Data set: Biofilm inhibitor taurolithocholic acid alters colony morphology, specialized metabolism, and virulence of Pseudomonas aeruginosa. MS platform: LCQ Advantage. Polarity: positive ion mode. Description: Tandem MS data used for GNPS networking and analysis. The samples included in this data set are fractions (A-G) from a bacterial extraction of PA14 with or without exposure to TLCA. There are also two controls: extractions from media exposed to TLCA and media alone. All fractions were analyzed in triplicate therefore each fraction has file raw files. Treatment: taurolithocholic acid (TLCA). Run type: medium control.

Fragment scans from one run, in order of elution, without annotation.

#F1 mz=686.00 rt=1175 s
{"mz_values": [298.57, 354.86, 355.82, 356.88, 358.46, 359.49, 360.53, 374.67, 428.80, 429.84, 430.78, 462.39, 667.55, 685.94],
 "intensity_values": [8, 11, 6, 9, 17, 10, 13, 5, 69, 100, 83, 7, 6, 11]}

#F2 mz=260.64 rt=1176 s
{"mz_values": [106.70, 135.91, 154.85, 168.64, 184.76, 186.75, 196.57, 201.83, 212.73, 224.43, 232.78, 242.59, 258.65, 260.81],
 "intensity_values": [2, 12, 2, 3, 3, 1, 3, 1, 4, 7, 6, 28, 2, 100]}

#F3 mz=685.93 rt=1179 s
{"mz_values": [354.82, 355.79, 356.84, 358.67, 359.70, 360.56, 372.64, 428.78, 429.78, 430.74, 460.22, 461.48, 462.44, 685.74],
 "intensity_values": [8, 9, 7, 16, 10, 10, 9, 68, 100, 54, 6, 10, 5, 7]}

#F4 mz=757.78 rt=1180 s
{"mz_values": [266.88, 280.80, 282.40, 298.45, 312.59, 344.67, 357.04, 358.31, 372.60, 414.73, 428.71, 444.71, 502.71, 758.09],
 "intensity_values": [15, 9, 3, 100, 18, 5, 3, 31, 5, 9, 34, 4, 69, 7]}

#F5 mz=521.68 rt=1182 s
{"mz_values": [281.76, 297.43, 298.48, 300.57, 301.50, 319.17, 350.57, 365.60, 395.07, 395.68, 409.61, 468.03, 504.68, 522.06],
 "intensity_values": [7, 9, 16, 19, 6, 9, 6, 8, 17, 8, 100, 6, 8, 20]}

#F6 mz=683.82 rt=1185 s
{"mz_values": [224.68, 354.57, 357.21, 358.41, 372.36, 428.13, 428.74, 442.77, 444.73, 460.45],
 "intensity_values": [4, 10, 7, 39, 9, 5, 100, 3, 6, 14]}

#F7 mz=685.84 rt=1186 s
{"mz_values": [354.79, 355.73, 356.80, 358.50, 359.53, 360.44, 372.09, 373.38, 428.83, 429.78, 430.81, 460.97, 462.65, 667.68],
 "intensity_values": [11, 8, 6, 21, 16, 10, 5, 5, 67, 100, 35, 12, 5, 6]}

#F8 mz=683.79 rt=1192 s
{"mz_values": [284.71, 298.54, 354.73, 356.87, 357.81, 358.44, 372.51, 386.09, 428.72, 444.58, 460.40, 683.82],
 "intensity_values": [3, 4, 13, 3, 4, 32, 7, 2, 100, 2, 6, 4]}

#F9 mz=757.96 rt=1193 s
{"mz_values": [266.85, 280.77, 282.52, 296.58, 297.86, 298.48, 312.54, 354.78, 358.43, 394.09, 414.65, 428.73, 460.21, 502.66],
 "intensity_values": [5, 5, 6, 5, 14, 100, 10, 6, 24, 3, 6, 32, 4, 58]}

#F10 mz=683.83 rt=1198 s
{"mz_values": [284.77, 298.50, 354.83, 357.66, 358.45, 372.61, 386.37, 428.75, 444.70, 460.41, 666.44, 683.78],
 "intensity_values": [2, 4, 11, 3, 33, 6, 2, 100, 2, 9, 2, 3]}

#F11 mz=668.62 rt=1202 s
{"mz_values": [266.63, 586.48, 650.14, 668.98],
 "intensity_values": [9, 31, 23, 100]}

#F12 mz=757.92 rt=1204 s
{"mz_values": [266.78, 280.87, 282.45, 297.84, 298.49, 312.56, 344.36, 354.76, 358.34, 414.77, 428.75, 446.13, 502.62, 533.59],
 "intensity_values": [9, 9, 10, 23, 100, 25, 8, 9, 35, 9, 54, 7, 72, 6]}

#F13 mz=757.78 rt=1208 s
{"mz_values": [266.73, 280.79, 282.17, 296.97, 297.84, 298.50, 312.55, 354.75, 358.35, 366.87, 372.55, 428.72, 502.70, 757.94],
 "intensity_values": [25, 6, 10, 9, 12, 100, 21, 6, 32, 5, 10, 62, 61, 10]}

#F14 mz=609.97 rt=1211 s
{"mz_values": [238.51, 268.81, 284.57, 298.52, 354.73, 370.85, 372.10, 385.78, 386.44, 488.62, 576.64, 592.48, 609.79],
 "intensity_values": [6, 2, 11, 16, 100, 9, 2, 5, 17, 3, 6, 2, 16]}

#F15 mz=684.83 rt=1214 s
{"mz_values": [284.68, 354.75, 357.98, 358.64, 359.43, 372.45, 373.30, 386.58, 428.72, 429.82, 444.50, 460.36, 461.19],
 "intensity_values": [2, 12, 12, 10, 6, 2, 3, 2, 100, 20, 5, 4, 3]}

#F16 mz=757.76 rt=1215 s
{"mz_values": [266.78, 280.85, 296.69, 297.73, 298.41, 312.60, 354.53, 356.51, 358.35, 414.89, 428.69, 502.71, 545.75, 757.70],
 "intensity_values": [6, 9, 4, 8, 100, 9, 5, 7, 23, 12, 30, 55, 6, 8]}

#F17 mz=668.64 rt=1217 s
{"mz_values": [389.82, 436.91, 578.51, 624.20, 641.27, 650.70],
 "intensity_values": [100, 62, 10, 88, 13, 33]}

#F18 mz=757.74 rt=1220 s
{"mz_values": [280.92, 284.76, 294.85, 296.59, 297.87, 298.49, 312.38, 358.44, 375.69, 414.69, 428.69, 460.10, 502.72, 534.24],
 "intensity_values": [7, 5, 7, 6, 19, 100, 16, 31, 5, 8, 43, 5, 44, 7]}

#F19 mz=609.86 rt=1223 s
{"mz_values": [238.26, 266.75, 284.58, 298.50, 312.64, 354.75, 370.68, 372.25, 386.36, 414.53, 576.50, 592.82, 609.51],
 "intensity_values": [3, 2, 11, 12, 3, 100, 9, 6, 26, 3, 2, 2, 10]}

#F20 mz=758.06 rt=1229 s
{"mz_values": [266.85, 280.90, 282.51, 296.79, 297.66, 298.45, 312.41, 354.77, 358.25, 414.84, 428.72, 502.70, 740.57, 757.75],
 "intensity_values": [5, 7, 7, 5, 7, 100, 19, 9, 26, 5, 37, 76, 6, 11]}

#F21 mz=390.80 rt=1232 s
{"mz_values": [112.50, 148.86, 162.81, 166.66, 180.68, 258.46, 259.78, 260.43, 278.61],
 "intensity_values": [4, 100, 3, 56, 5, 2, 5, 18, 86]}

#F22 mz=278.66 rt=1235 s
{"mz_values": [135.56, 148.89, 162.69, 166.61, 170.81, 203.59, 204.65, 218.94, 232.19, 248.39, 250.87, 259.75, 260.58, 278.98],
 "intensity_values": [13, 38, 12, 67, 11, 9, 100, 17, 10, 10, 16, 21, 23, 45]}

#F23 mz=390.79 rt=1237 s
{"mz_values": [112.61, 148.87, 162.89, 166.66, 180.69, 259.53, 260.46, 277.96, 278.66],
 "intensity_values": [5, 100, 3, 50, 8, 2, 20, 7, 80]}

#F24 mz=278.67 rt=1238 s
{"mz_values": [115.64, 137.62, 148.95, 166.62, 168.62, 180.57, 204.39, 209.60, 235.92, 243.11, 259.81, 260.69, 261.93, 278.87],
 "intensity_values": [22, 9, 41, 59, 8, 15, 100, 19, 8, 24, 8, 57, 7, 40]}

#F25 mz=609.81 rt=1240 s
{"mz_values": [238.44, 266.90, 268.88, 284.56, 298.38, 354.76, 370.78, 372.10, 382.99, 385.16, 386.39, 576.64, 592.54, 609.96],
 "intensity_values": [3, 2, 6, 13, 15, 100, 9, 13, 2, 3, 21, 3, 6, 7]}

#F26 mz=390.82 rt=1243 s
{"mz_values": [112.58, 148.84, 162.79, 166.61, 180.68, 260.33, 277.55, 278.62],
 "intensity_values": [3, 100, 5, 50, 4, 23, 3, 87]}

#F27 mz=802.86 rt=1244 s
{"mz_values": [329.50, 373.74, 519.29, 527.58, 555.78, 574.93, 610.44, 644.05, 652.65, 688.20, 739.51, 766.49, 785.08, 803.19],
 "intensity_values": [28, 29, 10, 35, 45, 17, 88, 58, 17, 30, 26, 100, 14, 55]}

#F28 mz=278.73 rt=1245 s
{"mz_values": [107.12, 148.68, 163.47, 166.54, 180.55, 182.15, 204.56, 208.34, 210.78, 218.75, 236.38, 242.68, 260.67, 278.85],
 "intensity_values": [5, 42, 11, 72, 6, 3, 100, 3, 3, 6, 3, 3, 71, 70]}

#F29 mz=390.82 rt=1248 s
{"mz_values": [112.53, 148.84, 162.80, 165.84, 166.65, 180.58, 260.15, 260.79, 277.63, 278.64],
 "intensity_values": [4, 100, 3, 3, 55, 5, 17, 4, 3, 87]}

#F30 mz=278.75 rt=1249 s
{"mz_values": [148.74, 166.54, 191.49, 204.15, 204.76, 212.82, 221.11, 232.21, 233.81, 246.78, 250.62, 260.10, 260.75, 278.91],
 "intensity_values": [60, 82, 13, 57, 100, 7, 17, 6, 9, 7, 18, 21, 60, 92]}

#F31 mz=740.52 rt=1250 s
{"mz_values": [381.42, 472.07, 489.78, 491.85, 551.59, 580.11, 581.91, 582.71, 583.31, 624.03, 704.08, 718.71, 740.13],
 "intensity_values": [48, 17, 71, 5, 11, 54, 59, 12, 20, 20, 38, 54, 100]}

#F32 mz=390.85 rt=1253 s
{"mz_values": [112.66, 148.83, 162.90, 166.65, 180.61, 259.30, 259.91, 260.54, 277.70, 278.64],
 "intensity_values": [5, 100, 3, 55, 5, 4, 8, 16, 4, 77]}

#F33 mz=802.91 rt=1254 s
{"mz_values": [388.83, 413.06, 447.16, 472.15, 577.02, 592.72, 611.79, 675.39, 712.69, 722.16, 756.89, 765.35, 766.68, 787.07],
 "intensity_values": [34, 67, 33, 56, 66, 74, 64, 31, 45, 48, 100, 24, 59, 50]}

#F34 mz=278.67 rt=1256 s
{"mz_values": [146.96, 148.80, 162.66, 165.87, 166.61, 200.32, 204.49, 208.81, 209.54, 232.24, 235.45, 242.71, 260.85, 278.98],
 "intensity_values": [11, 47, 11, 14, 95, 6, 100, 6, 5, 24, 18, 8, 13, 42]}

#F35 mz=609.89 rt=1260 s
{"mz_values": [238.60, 284.54, 298.55, 312.45, 354.75, 356.32, 370.37, 372.35, 386.38, 414.84, 488.53, 576.54, 592.59, 609.72],
 "intensity_values": [4, 10, 10, 2, 100, 2, 3, 5, 23, 6, 3, 7, 4, 13]}

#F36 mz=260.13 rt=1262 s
{"mz_values": [135.68, 154.57, 168.66, 180.95, 196.63, 200.84, 215.03, 224.73, 232.22, 232.91, 238.51, 241.78, 242.64, 259.95],
 "intensity_values": [28, 6, 20, 9, 21, 9, 6, 36, 26, 21, 7, 27, 100, 47]}

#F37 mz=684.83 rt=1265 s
{"mz_values": [238.46, 284.52, 298.54, 354.73, 358.41, 359.33, 372.50, 386.42, 428.72, 429.74, 459.82, 460.58, 666.53],
 "intensity_values": [4, 3, 3, 11, 14, 5, 3, 2, 100, 23, 2, 8, 3]}

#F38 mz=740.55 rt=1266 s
{"mz_values": [485.01, 581.62, 583.18, 634.50, 642.42, 660.77, 663.52, 695.89, 731.53],
 "intensity_values": [27, 100, 18, 12, 5, 19, 8, 14, 17]}

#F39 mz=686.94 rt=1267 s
{"mz_values": [355.89, 356.81, 358.31, 360.53, 361.56, 373.01, 374.20, 428.73, 429.80, 430.76, 431.81, 446.60, 461.30, 462.46],
 "intensity_values": [8, 9, 22, 15, 7, 8, 6, 56, 47, 100, 31, 8, 7, 10]}

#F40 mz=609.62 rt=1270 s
{"mz_values": [238.33, 252.03, 266.74, 268.62, 284.58, 298.16, 298.78, 354.77, 370.71, 386.19, 488.78, 576.89, 592.89, 609.24],
 "intensity_values": [12, 4, 4, 4, 9, 6, 9, 100, 11, 22, 4, 6, 4, 20]}

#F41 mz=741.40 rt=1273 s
{"mz_values": [565.00, 583.01, 590.49, 635.83, 723.77],
 "intensity_values": [65, 100, 18, 39, 92]}

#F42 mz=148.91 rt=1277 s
{"mz_values": [72.81, 85.82, 100.73, 103.88, 116.60, 121.83, 129.77, 130.65, 131.67, 132.91, 135.22, 147.18, 148.83],
 "intensity_values": [2, 7, 2, 3, 3, 5, 1, 3, 2, 3, 5, 2, 100]}

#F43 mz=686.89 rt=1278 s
{"mz_values": [354.78, 356.81, 358.53, 359.56, 360.50, 372.61, 428.84, 429.88, 430.79, 431.73, 446.76, 460.55, 668.50, 685.03],
 "intensity_values": [6, 10, 8, 8, 8, 5, 71, 66, 100, 18, 6, 9, 6, 5]}

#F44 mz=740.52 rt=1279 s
{"mz_values": [359.42, 368.51, 481.80, 511.91, 518.65, 580.84, 582.09, 582.97, 588.35, 600.09, 657.00, 704.28, 707.95, 722.61],
 "intensity_values": [15, 34, 22, 39, 36, 100, 31, 36, 14, 8, 41, 24, 20, 19]}

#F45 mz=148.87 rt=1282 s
{"mz_values": [85.89, 104.94, 105.63, 116.48, 121.07, 121.97, 130.63, 146.94, 148.91],
 "intensity_values": [2, 2, 1, 5, 1, 1, 3, 2, 100]}

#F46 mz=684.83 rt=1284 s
{"mz_values": [298.59, 354.75, 355.93, 358.56, 359.44, 371.96, 386.40, 428.02, 428.77, 429.80, 444.84, 460.54, 461.50, 666.49],
 "intensity_values": [2, 11, 3, 18, 6, 3, 6, 3, 100, 19, 2, 5, 3, 2]}

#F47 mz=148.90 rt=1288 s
{"mz_values": [72.42, 85.77, 100.09, 104.72, 116.61, 120.86, 121.85, 129.59, 130.88, 134.11, 148.84],
 "intensity_values": [3, 4, 1, 3, 5, 4, 2, 2, 3, 9, 100]}

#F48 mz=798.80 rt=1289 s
{"mz_values": [327.05, 336.76, 338.97, 345.34, 388.86, 502.64, 515.49, 564.76, 637.23, 679.20, 704.68, 705.29, 798.69],
 "intensity_values": [43, 14, 24, 13, 32, 100, 62, 92, 97, 5, 13, 22, 76]}

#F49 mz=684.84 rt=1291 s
{"mz_values": [268.90, 298.65, 312.56, 354.81, 355.78, 358.46, 359.52, 372.52, 428.76, 429.80, 444.59, 460.51, 666.68, 683.17],
 "intensity_values": [2, 3, 3, 14, 3, 14, 4, 5, 100, 30, 3, 13, 2, 4]}

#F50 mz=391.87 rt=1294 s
{"mz_values": [112.48, 148.89, 162.77, 166.65, 180.59, 260.22, 278.64, 279.66],
 "intensity_values": [7, 74, 3, 36, 6, 65, 100, 3]}

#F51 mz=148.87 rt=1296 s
{"mz_values": [72.59, 85.76, 92.86, 100.05, 100.84, 102.85, 116.51, 120.73, 121.83, 129.68, 130.58, 133.66, 134.62, 148.82],
 "intensity_values": [7, 1, 1, 1, 4, 1, 7, 3, 2, 1, 4, 4, 8, 100]}

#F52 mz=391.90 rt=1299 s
{"mz_values": [112.64, 148.88, 162.86, 166.69, 167.63, 258.10, 259.01, 260.35, 278.65, 279.76],
 "intensity_values": [5, 77, 5, 37, 2, 3, 3, 61, 100, 2]}

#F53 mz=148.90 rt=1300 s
{"mz_values": [64.69, 85.79, 86.65, 100.57, 104.84, 106.90, 116.49, 121.04, 121.99, 122.86, 130.43, 132.74, 134.44, 148.82],
 "intensity_values": [2, 5, 2, 3, 6, 2, 3, 1, 1, 1, 1, 2, 3, 100]}

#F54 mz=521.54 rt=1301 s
{"mz_values": [239.37, 283.63, 287.60, 296.55, 298.86, 299.79, 300.82, 312.93, 354.83, 395.53, 408.56, 409.64, 503.54, 504.72],
 "intensity_values": [12, 10, 8, 9, 9, 9, 14, 10, 10, 21, 11, 100, 10, 37]}

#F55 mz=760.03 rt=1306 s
{"mz_values": [280.77, 282.70, 297.69, 298.52, 299.50, 300.56, 358.45, 359.39, 428.74, 429.79, 430.66, 502.80, 503.83, 504.74],
 "intensity_values": [12, 14, 13, 100, 38, 29, 13, 13, 22, 33, 14, 60, 74, 37]}

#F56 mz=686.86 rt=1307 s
{"mz_values": [354.85, 356.83, 358.36, 360.42, 361.45, 428.80, 429.79, 430.80, 431.79, 446.69, 460.36, 462.45, 668.65, 686.82],
 "intensity_values": [8, 9, 6, 11, 7, 42, 47, 100, 22, 5, 4, 7, 9, 5]}

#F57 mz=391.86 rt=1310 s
{"mz_values": [112.50, 148.87, 162.78, 166.69, 180.63, 260.30, 277.72, 278.63, 279.72],
 "intensity_values": [5, 73, 5, 36, 8, 61, 2, 100, 3]}

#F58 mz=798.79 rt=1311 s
{"mz_values": [430.77, 547.15, 611.65, 647.00, 719.16, 723.57, 738.93, 779.78, 790.96],
 "intensity_values": [26, 100, 16, 5, 55, 21, 80, 96, 21]}

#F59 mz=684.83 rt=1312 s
{"mz_values": [238.95, 344.03, 354.94, 355.87, 358.40, 359.41, 370.78, 372.34, 386.37, 428.75, 429.76, 446.07, 459.93, 666.74],
 "intensity_values": [3, 3, 11, 3, 22, 7, 3, 6, 5, 100, 37, 6, 3, 4]}

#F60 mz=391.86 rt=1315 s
{"mz_values": [112.00, 148.86, 149.67, 162.88, 166.64, 180.70, 259.43, 260.38, 278.62, 279.75],
 "intensity_values": [2, 58, 3, 5, 25, 3, 5, 56, 100, 2]}

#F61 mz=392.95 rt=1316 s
{"mz_values": [148.85, 149.85, 150.89, 166.66, 167.56, 168.72, 180.38, 258.93, 260.03, 260.81, 261.49, 278.73, 279.70, 280.64],
 "intensity_values": [88, 41, 6, 27, 29, 4, 10, 13, 22, 27, 37, 72, 100, 14]}

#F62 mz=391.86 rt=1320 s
{"mz_values": [112.37, 148.89, 162.96, 166.63, 180.71, 259.32, 260.36, 278.63],
 "intensity_values": [7, 82, 3, 27, 3, 4, 42, 100]}

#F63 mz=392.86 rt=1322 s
{"mz_values": [111.94, 148.94, 149.88, 162.81, 166.56, 167.73, 180.73, 259.38, 260.47, 261.43, 277.69, 278.61, 279.67, 280.62],
 "intensity_values": [4, 77, 45, 5, 38, 23, 5, 6, 35, 44, 4, 42, 100, 13]}

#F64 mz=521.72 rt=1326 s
{"mz_values": [192.02, 296.97, 299.48, 300.48, 310.38, 312.24, 333.83, 335.95, 350.23, 372.57, 395.61, 409.69, 431.88, 504.77],
 "intensity_values": [5, 6, 10, 13, 8, 10, 7, 5, 7, 6, 44, 100, 7, 49]}

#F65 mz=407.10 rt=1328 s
{"mz_values": [164.63, 181.86, 182.51, 186.63, 238.63, 278.68, 329.01, 354.89, 361.45, 363.81, 374.81, 379.44, 389.82, 406.96],
 "intensity_values": [43, 13, 17, 11, 11, 16, 14, 12, 37, 21, 11, 11, 26, 100]}

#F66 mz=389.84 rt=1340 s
{"mz_values": [148.99, 255.01, 259.12, 276.61, 277.53, 278.33, 370.82, 375.60],
 "intensity_values": [17, 39, 8, 21, 9, 77, 44, 100]}

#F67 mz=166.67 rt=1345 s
{"mz_values": [119.84, 120.85, 136.86, 148.00, 148.77, 164.89, 166.78],
 "intensity_values": [31, 11, 1, 1, 26, 1, 100]}

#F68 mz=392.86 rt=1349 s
{"mz_values": [112.58, 113.33, 148.90, 149.91, 150.96, 162.91, 166.65, 167.62, 259.10, 260.37, 261.39, 278.68, 279.64, 280.63],
 "intensity_values": [4, 4, 62, 47, 5, 5, 39, 16, 5, 31, 48, 40, 100, 4]}

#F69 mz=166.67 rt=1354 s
{"mz_values": [95.03, 98.86, 106.88, 110.74, 119.89, 120.75, 123.87, 124.77, 134.56, 138.84, 148.69, 149.71, 165.13, 166.81],
 "intensity_values": [4, 5, 4, 5, 62, 26, 5, 4, 7, 7, 43, 11, 3, 100]}

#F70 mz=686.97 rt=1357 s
{"mz_values": [356.77, 358.02, 359.22, 360.54, 428.85, 429.81, 430.76, 431.81, 446.71, 460.00, 462.53, 463.53, 685.16, 686.89],
 "intensity_values": [21, 7, 11, 11, 44, 48, 100, 35, 5, 6, 13, 6, 10, 11]}

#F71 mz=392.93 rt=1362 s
{"mz_values": [112.56, 148.85, 149.88, 150.95, 162.84, 166.50, 167.69, 180.60, 259.23, 260.45, 261.45, 278.73, 279.70, 280.63],
 "intensity_values": [10, 99, 66, 10, 8, 28, 19, 7, 18, 36, 83, 59, 100, 15]}

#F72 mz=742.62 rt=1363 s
{"mz_values": [358.73, 439.11, 481.29, 510.10, 550.69, 571.61, 586.80, 655.88, 699.89, 726.47, 742.91],
 "intensity_values": [79, 46, 100, 34, 52, 27, 20, 29, 38, 48, 16]}

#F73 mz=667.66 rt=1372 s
{"mz_values": [555.16, 595.49, 648.93],
 "intensity_values": [100, 83, 32]}

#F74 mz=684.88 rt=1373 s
{"mz_values": [298.16, 354.73, 355.81, 358.53, 359.48, 370.54, 372.23, 373.09, 386.37, 428.73, 429.79, 444.58, 446.08, 460.41],
 "intensity_values": [3, 7, 5, 15, 13, 3, 4, 4, 7, 100, 30, 4, 5, 11]}

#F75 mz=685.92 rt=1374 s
{"mz_values": [354.78, 355.74, 357.00, 358.26, 359.49, 360.52, 372.58, 428.79, 429.79, 430.75, 460.53, 461.74, 462.49, 685.87],
 "intensity_values": [11, 6, 4, 17, 10, 12, 7, 62, 100, 50, 13, 8, 6, 6]}

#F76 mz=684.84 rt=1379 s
{"mz_values": [235.18, 354.85, 358.50, 359.45, 372.02, 373.48, 386.43, 428.77, 429.78, 444.63, 460.34, 461.63, 666.75, 683.16],
 "intensity_values": [3, 13, 13, 10, 4, 6, 4, 100, 24, 3, 9, 5, 3, 3]}

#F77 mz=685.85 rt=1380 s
{"mz_values": [354.87, 355.85, 358.53, 359.42, 360.59, 386.44, 387.57, 428.81, 429.74, 430.75, 460.86, 462.12, 667.59, 684.19],
 "intensity_values": [14, 6, 16, 12, 5, 4, 4, 50, 100, 22, 10, 4, 6, 9]}

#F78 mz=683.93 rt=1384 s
{"mz_values": [224.66, 238.55, 354.72, 356.34, 358.38, 370.71, 372.34, 428.09, 428.73, 444.56, 460.05, 460.70, 683.55],
 "intensity_values": [3, 3, 16, 2, 29, 5, 6, 4, 100, 3, 11, 3, 11]}

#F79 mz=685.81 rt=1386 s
{"mz_values": [354.76, 355.80, 358.49, 359.42, 360.39, 372.38, 374.25, 428.75, 429.75, 430.74, 445.66, 461.42, 462.35, 667.63],
 "intensity_values": [9, 10, 19, 14, 11, 10, 4, 77, 100, 32, 7, 10, 8, 5]}

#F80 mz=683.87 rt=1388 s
{"mz_values": [238.49, 284.52, 298.47, 354.69, 356.35, 357.83, 358.51, 370.82, 372.58, 386.29, 428.71, 444.76, 460.40, 683.72],
 "intensity_values": [3, 3, 5, 8, 3, 5, 27, 3, 13, 3, 100, 4, 9, 5]}

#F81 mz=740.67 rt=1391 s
{"mz_values": [495.28, 546.71, 554.68, 581.03, 582.01, 583.32, 693.10, 706.86, 709.08],
 "intensity_values": [34, 19, 62, 43, 68, 25, 53, 100, 20]}

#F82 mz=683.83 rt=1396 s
{"mz_values": [224.43, 284.53, 294.85, 298.41, 354.78, 358.44, 372.64, 386.36, 427.91, 428.75, 444.70, 458.98, 460.32, 683.98],
 "intensity_values": [2, 3, 2, 3, 15, 29, 5, 3, 3, 100, 3, 3, 11, 5]}

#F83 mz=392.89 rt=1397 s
{"mz_values": [113.55, 148.86, 149.88, 162.96, 166.47, 167.72, 181.75, 260.18, 260.79, 261.43, 278.08, 278.72, 279.69, 280.76],
 "intensity_values": [6, 76, 46, 7, 38, 18, 6, 35, 6, 61, 5, 56, 100, 11]}

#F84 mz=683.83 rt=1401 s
{"mz_values": [284.77, 298.55, 342.56, 354.73, 356.89, 357.67, 358.45, 372.55, 386.46, 390.26, 428.74, 444.63, 460.42, 683.68],
 "intensity_values": [2, 6, 2, 11, 2, 3, 36, 9, 5, 2, 100, 4, 8, 9]}

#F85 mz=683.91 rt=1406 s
{"mz_values": [238.38, 268.85, 284.35, 298.39, 354.79, 356.62, 357.79, 358.46, 372.39, 386.47, 428.73, 444.65, 460.40, 683.63],
 "intensity_values": [3, 2, 2, 3, 15, 2, 5, 21, 10, 2, 100, 5, 14, 7]}

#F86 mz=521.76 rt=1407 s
{"mz_values": [239.70, 289.58, 294.56, 297.50, 299.55, 360.13, 365.49, 390.40, 395.52, 409.68, 451.13, 503.88, 504.86, 521.93],
 "intensity_values": [6, 5, 9, 5, 9, 6, 7, 9, 21, 100, 5, 8, 8, 22]}

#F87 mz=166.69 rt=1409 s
{"mz_values": [110.77, 119.86, 120.96, 122.42, 133.02, 138.79, 148.78, 162.97, 164.98, 166.87],
 "intensity_values": [7, 48, 15, 5, 2, 4, 32, 5, 11, 100]}

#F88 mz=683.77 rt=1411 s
{"mz_values": [238.47, 284.47, 298.52, 342.49, 354.76, 357.86, 358.52, 372.39, 386.37, 428.70, 444.69, 460.36],
 "intensity_values": [2, 4, 3, 3, 9, 6, 31, 12, 5, 100, 4, 14]}

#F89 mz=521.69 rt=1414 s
{"mz_values": [213.75, 226.35, 296.15, 305.27, 310.78, 333.56, 364.83, 395.16, 397.37, 409.48, 415.97, 504.42, 505.21, 521.84],
 "intensity_values": [7, 7, 9, 7, 8, 11, 12, 15, 9, 100, 12, 10, 10, 11]}

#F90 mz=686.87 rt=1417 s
{"mz_values": [354.85, 356.81, 358.54, 359.45, 360.40, 428.71, 429.77, 430.77, 431.80, 446.72, 461.68, 462.58, 668.50, 686.97],
 "intensity_values": [7, 5, 11, 7, 9, 43, 29, 100, 14, 5, 6, 10, 6, 7]}

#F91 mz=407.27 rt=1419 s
{"mz_values": [148.81, 164.84, 209.71, 262.74, 276.36, 278.58, 294.62, 298.81, 348.99, 360.48, 366.09, 371.75, 388.97, 407.10],
 "intensity_values": [40, 17, 16, 13, 11, 92, 12, 18, 31, 18, 27, 15, 100, 22]}
